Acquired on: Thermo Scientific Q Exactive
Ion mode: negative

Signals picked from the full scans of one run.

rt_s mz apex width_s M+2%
1025 513.488 4.2e5 4 -
1025 412.992 3.8e5 2 -
1025 265.075 3.6e5 9 -
1025 283.961 3.3e5 2 -
1025 480.968 2.9e5 2 -
1025 532.983 1.7e6 24 -
1025 550.949 7.5e5 22 -
1025 720.949 3.8e5 2 -
1025 469.348 3.3e5 3 -
1025 83.025 3.2e5 3 -
1025 226.028 3.0e5 2 -
1025 118.041 2.8e5 2 -
1025 305.196 1.6e6 3 -
1025 504.971 1.0e6 10 -
1025 387.273 8.0e5 3 -
1025 576.973 5.4e5 14 -
1025 587.963 3.1e5 2 -
1025 424.982 2.5e5 4 -
1025 488.984 2.1e5 6 -
1026 614.986 1.5e6 24 -
1026 565.969 4.9e5 2 -
1026 521.969 4.0e5 6 -
1026 494.995 3.3e5 8 -
1026 469.358 3.3e5 2 -
1026 203.033 2.8e5 2 -
1026 137.028 2.6e5 9 -
1026 670.469 2.6e5 2 -
1026 242.965 2.6e5 5 -
1026 786.922 2.5e5 5 -
1026 522.956 2.3e5 3 -
1026 472.003 2.1e5 4 -
1026 740.978 6.2e5 20 -
1026 562.971 4.2e5 7 -
1026 304.825 2.9e5 4 -
1026 529.970 2.5e5 2 -
1026 223.129 1.7e6 3 -
1026 463.969 5.0e5 11 -
1026 99.038 2.8e5 3 -
1027 101.011 2.3e5 2 -
1027 390.001 4.1e5 10 -
1027 541.979 3.9e5 3 -
1027 459.095 3.7e5 10 -
1027 180.932 2.9e5 7 -
1027 633.980 2.7e5 1 -
1027 722.459 2.7e5 3 -
1027 344.811 2.7e5 6 -
1027 822.980 6.0e5 21 -
1027 262.876 3.1e5 6 -
1028 895.018 2.6e5 3 -
1028 751.976 3.7e5 1 -
1028 222.896 3.7e5 4 -
1028 802.953 4.7e5 2 -
1028 471.985 4.0e5 3 -
1028 763.959 3.6e5 2 -
1028 592.975 2.8e5 5 -
1028 636.994 2.8e5 5 -
1028 628.966 2.7e5 1 -
1028 646.018 2.5e5 2 -
1029 545.972 1.1e6 18 -
1029 688.974 4.8e5 3 -
1029 451.988 4.5e5 2 -
1029 468.704 4.3e5 6 -
1029 659.001 3.9e5 2 -
1029 524.967 3.1e5 2 -
1029 143.108 2.9e5 4 -
1029 639.955 5.1e5 1 -
1029 493.492 4.6e5 3 -
1029 862.504 3.4e5 4 -
1029 561.976 3.0e5 1 -
1029 510.974 2.7e5 2 -
1029 677.465 2.5e5 2 -
1029 712.964 2.4e5 3 -
1029 553.960 2.4e5 5 -
1029 120.020 2.2e5 2 -
1029 78.959 1.4e6 15 -
1029 73.029 4.3e5 3 -
1030 781.002 2.9e5 5 -
1030 779.961 2.1e5 3 -
1030 513.488 4.5e5 2 -
1030 636.017 3.7e5 3 -
1030 674.037 3.7e5 2 -
1030 534.982 3.6e5 3 -
1030 838.545 3.1e5 2 -
1030 139.729 2.9e5 3 -
1030 142.323 2.7e5 2 -
1030 676.993 2.7e5 5 -
1030 852.952 2.4e5 2 -
1030 715.539 3.1e5 2 -
1030 669.968 3.1e5 2 -
1031 141.235 4.5e5 3 -
1031 529.986 3.3e5 4 -
1031 550.617 2.6e5 7 -
1031 386.782 1.0e6 7 -
1031 82.003 5.3e5 13 -
1031 305.200 4.5e5 2 -
1031 885.964 4.3e5 6 -
1031 884.955 2.8e5 2 -
1031 389.006 4.6e5 6 -
1031 240.992 3.6e5 3 -
1031 796.958 4.1e5 5 -
1031 606.942 2.4e5 1 -
1032 118.970 1.1e6 44 -
1032 774.976 3.0e5 2 -
1032 755.975 2.6e5 4 -
1032 305.226 7.4e5 11 -
1032 82.003 7.0e5 2 -
1032 647.972 5.7e5 3 -
1032 387.316 4.2e5 11 -
1032 554.991 4.1e5 10 -
1032 222.896 3.1e5 3 -
1032 644.975 6.1e5 6 -
1032 758.966 4.5e5 3 -
1033 143.023 9.5e5 56 -
1033 223.147 8.6e5 12 -
1033 521.970 4.3e5 3 -
1033 687.020 3.6e5 3 -
1033 365.964 3.1e5 4 -
1033 626.944 2.5e5 2 -
1033 127.997 1.5e6 24 -
1033 106.041 4.7e5 2 -
1033 99.038 3.1e5 3 -
1033 797.542 2.6e5 2 -
1033 553.988 1.2e6 32 -
1033 183.014 3.7e5 3 -
1033 181.087 3.1e5 7 -
1033 447.967 3.1e5 2 -
1033 139.730 3.1e5 3 -
1033 653.003 3.0e5 4 -
1034 471.985 5.2e5 2 -
1034 554.014 4.5e5 11 -
1034 520.973 2.7e5 3 -
1034 628.477 7.4e5 8 -
1034 721.959 7.1e5 3 -
1034 714.956 6.3e5 39 -
1034 594.961 4.7e5 2 -
1034 444.985 3.8e5 5 -
1034 934.952 3.4e5 4 -
1034 861.963 2.9e5 3 -
1034 486.983 2.6e5 5 -
1034 82.003 7.1e5 2 -
1034 955.986 5.5e5 2 -
1034 781.003 3.5e5 4 -
1034 548.956 3.0e5 2 -
1034 697.957 2.5e5 7 -
1034 747.987 3.4e5 2 -
1034 142.084 2.7e5 3 -
1034 143.108 2.3e5 1 -
1035 223.122 4.7e5 2 -
1035 710.975 4.4e5 3 -
1035 845.465 3.4e5 8 -
1035 180.932 2.9e5 4 -
1035 342.979 1.7e6 65 -
1035 512.986 1.1e6 18 -
1035 386.789 1.1e6 5 -
1035 280.979 6.6e5 43 -
1035 468.712 5.1e5 5 -
1035 927.966 3.7e5 6 -
1035 631.969 3.3e5 2 -
1035 681.959 3.1e5 5 -
1035 612.002 3.0e5 1 -
1035 804.464 2.9e5 7 -
1035 779.962 2.8e5 2 -
1035 120.020 2.6e5 2 -
1035 330.989 2.5e5 2 -
1035 261.979 3.2e5 2 -
1035 98.976 2.3e5 8 -
1035 262.879 2.1e5 11 -
1036 291.008 1.2e6 52 -
1036 799.046 5.0e5 2 -
1036 633.979 3.5e5 2 -
1036 488.984 3.0e5 4 -
1036 886.466 2.9e5 4 -
1036 750.980 1.6e6 19 -
1036 710.480 9.5e5 7 -
1036 304.818 8.0e5 7 -
1036 429.023 5.4e5 11 -
1036 927.467 3.3e5 2 -
1036 592.976 3.2e5 6 -
1036 718.467 2.8e5 4 -
1036 529.986 2.8e5 10 -
1036 926.967 1.0e6 33 -
1036 222.892 8.5e5 10 -
1036 587.475 6.4e5 5 -
1036 796.960 5.1e5 4 -
1036 386.735 4.4e5 7 -
1036 837.979 4.0e5 2 -
1036 546.474 3.8e5 3 -
1036 639.956 3.8e5 3 -
1036 893.953 2.8e5 3 -
1037 627.976 1.6e6 22 -
1037 844.964 1.2e6 34 -
1037 635.992 8.2e5 9 -
1037 692.973 7.6e5 26 -
1037 860.995 6.1e5 9 -
1037 265.017 5.8e5 11 -
1037 198.976 5.4e5 3 -
1037 562.971 5.2e5 6 -
1037 141.235 5.0e5 2 -
1037 922.971 3.3e5 3 -
1037 494.969 3.2e5 3 -
1037 292.003 2.8e5 9 -
1037 910.991 2.6e5 3 -
1037 604.474 2.5e5 3 -
1037 668.977 1.7e6 31 -
1037 635.015 1.6e6 48 -
1037 534.493 1.1e6 8 -
1037 717.017 4.8e5 5 -
1037 904.983 4.3e5 6 -
1037 551.445 4.1e5 2 -
1037 688.975 3.8e5 2 -
1037 674.977 3.6e5 4 -
1037 696.989 1.4e6 36 -
1037 762.962 1.3e6 18 -
1037 493.995 1.3e6 38 -
1037 832.984 1.2e6 21 -
1037 778.992 9.1e5 36 -
1037 551.976 3.8e5 2 -
1037 756.542 3.2e5 2 -
1037 973.028 3.0e5 6 -
1037 276.950 2.7e5 4 -
1037 550.611 2.1e5 5 -
1038 586.974 1.5e6 25 -
1038 803.962 6.0e5 15 -
1038 576.998 4.9e5 5 -
1038 726.980 4.0e5 9 -
1038 767.982 3.0e5 9 -
1038 142.085 2.9e5 4 -
1038 811.949 2.8e5 2 -
1038 591.970 2.7e5 7 -
1038 411.992 1.2e6 46 -
1038 554.490 4.6e5 6 -
1038 732.015 4.0e5 2 -
1038 923.473 3.1e5 3 -
1038 142.074 7.7e5 15 -
1038 304.823 6.0e5 2 -
1038 869.991 5.2e5 2 -
1038 592.028 4.0e5 2 -
1038 759.469 3.9e5 8 -
1038 563.514 3.7e5 8 -
1038 755.975 3.7e5 2 -
1038 763.462 3.3e5 2 -
1038 583.482 5.8e5 1 -
1038 100.010 4.6e5 4 -
1038 570.987 4.4e5 2 -
1038 526.988 3.3e5 5 -
1039 428.023 1.7e6 51 -
1039 885.965 4.8e5 6 -
1039 561.975 4.1e5 2 -
1039 652.961 2.5e5 2 -
1039 471.009 1.0e6 49 -
1039 674.538 3.6e5 3 -
1039 82.003 7.0e5 6 -
1039 706.486 5.0e5 6 -
1040 870.493 3.0e5 1 -
1040 942.940 2.8e5 5 -
1040 387.318 4.9e5 7 -
1040 676.993 4.5e5 2 -
1040 833.983 3.7e5 2 -
1040 764.027 3.4e5 2 -
1040 142.322 3.3e5 5 -
1040 139.728 3.3e5 14 -
1040 794.965 2.8e5 4 -
1040 636.464 2.6e5 3 -
1040 874.485 7.2e5 3 -
1041 944.008 5.6e5 3 -
1041 659.001 5.6e5 4 -
1041 493.492 4.7e5 5 -
1041 181.035 2.7e5 2 -
1041 977.021 2.5e5 2 -
1041 124.002 2.2e5 3 -
1041 778.936 2.1e5 6 -
1041 223.147 9.2e5 8 -
1041 644.975 6.7e5 6 -
1041 389.291 3.1e5 2 -
1041 131.083 7.9e5 5 -
1041 106.041 6.8e5 2 -
1041 262.955 3.6e5 2 -
1041 139.725 3.3e5 1 -
1041 510.025 1.1e6 47 -
1041 305.227 8.1e5 8 -
1041 676.964 8.0e5 4 -
1041 347.020 6.6e5 31 -
1041 792.483 6.1e5 6 -
1041 462.938 4.2e5 4 -
1042 144.024 5.2e5 9 -
1042 685.976 4.9e5 5 -
1042 944.507 3.8e5 5 -
1042 703.012 3.3e5 4 -
1042 829.991 3.2e5 7 -
1042 777.010 3.2e5 2 -
1042 763.963 3.1e5 2 -
1042 345.220 3.1e5 10 -
1042 922.973 4.1e5 13 -
1042 781.003 3.9e5 3 -
1042 858.512 3.0e5 3 -
1042 141.146 8.2e5 2 -
1043 823.011 3.7e5 5 -
1043 97.027 3.2e5 3 -
1043 605.017 3.2e5 2 -
1043 539.995 2.9e5 3 -
1043 304.819 8.7e5 4 -
1043 554.014 5.4e5 14 -
1043 592.029 5.4e5 7 -
1043 955.988 5.0e5 6 -
1043 800.470 3.7e5 4 -
1043 874.986 3.5e5 2 -
1043 963.972 3.1e5 3 -
1043 575.998 1.7e6 49 -
1043 522.011 3.3e5 3 -
1043 804.464 3.2e5 3 -
1043 718.966 2.9e5 3 -
1043 886.467 2.8e5 8 -
1044 747.989 3.9e5 2 -
1044 657.498 1.5e6 39 -
1044 387.268 1.4e6 22 -
1044 751.482 6.9e5 12 -
1044 973.027 4.1e5 5 -
1044 710.970 3.6e5 3 -
1044 595.491 3.3e5 2 -
1044 715.987 2.4e5 2 -
1044 709.979 1.7e6 26 -
1044 594.990 1.2e6 10 -
1044 78.959 9.7e5 9 -
1044 209.004 9.3e5 56 -
1044 222.892 9.1e5 5 -
1044 469.353 7.1e5 18 -
1044 82.003 6.2e5 4 -
1044 561.975 5.1e5 2 -
1044 386.734 4.7e5 4 -
1044 769.024 4.0e5 3 -
1044 624.983 3.8e5 2 -
1044 263.148 2.9e5 3 -
1044 881.049 2.9e5 2 -
1044 565.969 2.9e5 2 -
1044 154.062 2.8e5 3 -
1045 934.954 4.1e5 4 -
1045 451.988 3.1e5 7 -
1045 261.979 3.1e5 9 -
1045 636.465 2.9e5 2 -
1045 920.043 2.8e5 3 -
1045 885.965 5.1e5 3 -
1045 127.997 1.5e6 33 -
1045 444.986 3.9e5 2 -
1045 223.146 8.9e5 6 -
1045 562.971 4.7e5 4 -
1045 628.976 3.5e5 2 -
1045 639.954 2.9e5 2 -
1046 387.314 4.5e5 5 -
1046 973.530 4.4e5 2 -
1046 863.006 3.1e5 9 -
1046 534.994 3.1e5 3 -
1046 960.966 3.1e5 3 -
1046 89.024 1.2e6 7 -
1046 616.998 6.2e5 3 -
1046 643.979 3.7e5 3 -
1047 791.982 1.2e6 18 -
1047 131.083 5.8e5 6 -
1047 455.014 5.8e5 4 -
1047 858.011 5.6e5 2 -
1047 587.475 3.8e5 2 -
1047 513.488 3.7e5 2 -
1047 511.026 3.6e5 4 -
1047 554.040 3.3e5 2 -
1047 808.983 3.3e5 13 -
1047 845.966 3.1e5 4 -
1047 386.783 1.5e6 10 -
1047 833.485 7.0e5 3 -
1047 914.986 6.3e5 2 -
1047 652.962 3.5e5 6 -
1047 443.996 3.4e5 2 -
1048 703.013 3.4e5 4 -
1048 794.966 2.9e5 3 -
1048 964.475 2.8e5 3 -
1048 563.515 5.1e5 3 -
1048 583.982 4.5e5 1 -
1048 967.969 4.4e5 1 -
1048 956.487 3.4e5 7 -
1048 764.528 3.3e5 3 -
1048 940.515 3.0e5 2 -
1048 662.999 3.0e5 2 -
1048 141.145 9.0e5 8 -
1048 799.969 7.1e5 10 -
1048 718.467 3.9e5 4 -
1048 630.959 2.8e5 5 -
1048 140.967 9.1e5 4 -
1048 685.977 7.2e5 2 -
1048 82.003 6.3e5 2 -
1048 603.975 6.3e5 2 -
1048 726.980 4.7e5 2 -
1048 633.535 3.1e5 5 -
1048 542.480 2.7e5 5 -
1048 468.639 2.0e5 6 -
1049 840.970 7.6e5 7 -
1049 521.970 3.8e5 4 -
1049 858.512 3.4e5 4 -
1049 180.932 3.0e5 10 -
1049 304.819 8.3e5 7 -
1049 676.965 5.8e5 5 -
1049 952.494 2.7e5 2 -
1049 928.033 2.5e5 5 -
